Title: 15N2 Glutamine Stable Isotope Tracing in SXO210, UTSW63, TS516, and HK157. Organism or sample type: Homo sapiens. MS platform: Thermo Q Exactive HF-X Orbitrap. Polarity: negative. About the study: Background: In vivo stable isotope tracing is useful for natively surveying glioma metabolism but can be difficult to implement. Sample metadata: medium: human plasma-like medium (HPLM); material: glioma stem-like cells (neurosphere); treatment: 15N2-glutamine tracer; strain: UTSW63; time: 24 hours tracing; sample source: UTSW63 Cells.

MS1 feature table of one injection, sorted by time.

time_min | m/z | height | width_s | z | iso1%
7.52 | 320.072 | 1.2e5 | 6 | - | -
7.52 | 294.991 | 7.8e4 | 9 | - | -
7.52 | 241.092 | 6.9e4 | 6 | - | -
7.52 | 296.988 | 6.0e4 | 10 | - | -
7.52 | 191.056 | 5.0e4 | 5 | - | -
7.52 | 415.004 | 4.2e4 | 7 | - | -
7.52 | 96.020 | 3.9e4 | 6 | - | -
7.52 | 452.139 | 3.8e4 | 5 | - | -
7.52 | 445.123 | 3.5e4 | 6 | - | -
7.52 | 363.054 | 3.2e4 | 5 | - | -
7.54 | 112.051 | 3.5e5 | 8 | - | -
7.54 | 166.013 | 2.1e5 | 7 | - | -
7.54 | 224.979 | 1.5e5 | 7 | - | -
7.54 | 251.998 | 1.2e5 | 7 | - | -
7.54 | 124.015 | 1.2e5 | 7 | - | -
7.54 | 234.047 | 1.1e5 | 11 | - | -
7.54 | 165.005 | 8.2e4 | 7 | - | -
7.54 | 250.021 | 7.6e4 | 11 | - | -
7.54 | 321.027 | 5.6e4 | 11 | - | -
7.54 | 336.046 | 5.3e4 | 6 | - | -
7.54 | 185.118 | 4.6e4 | 29 | - | -
7.54 | 417.002 | 4.4e4 | 5 | - | -
7.54 | 359.043 | 4.2e4 | 5 | - | -
7.54 | 226.976 | 4.1e4 | 5 | - | -
7.54 | 113.061 | 3.7e4 | 10 | - | -
7.54 | 256.991 | 3.5e4 | 29 | - | -
7.54 | 385.111 | 3.3e4 | 34 | - | -
7.54 | 268.032 | 3.2e4 | 5 | - | -
7.56 | 298.114 | 2.2e5 | 7 | - | -
7.56 | 211.001 | 2.1e5 | 7 | - | -
7.56 | 271.102 | 1.3e5 | 5 | - | -
7.56 | 230.016 | 1.2e5 | 8 | - | -
7.56 | 308.115 | 1.0e5 | 10 | - | -
7.56 | 115.015 | 9.5e4 | 42 | - | -
7.56 | 181.036 | 8.7e4 | 14 | - | -
7.56 | 235.953 | 7.1e4 | 10 | - | -
7.56 | 245.979 | 6.9e4 | 8 | - | -
7.56 | 210.002 | 6.6e4 | 11 | - | -
7.56 | 132.923 | 6.2e4 | 43 | - | -
7.56 | 198.015 | 5.4e4 | 27 | - | -
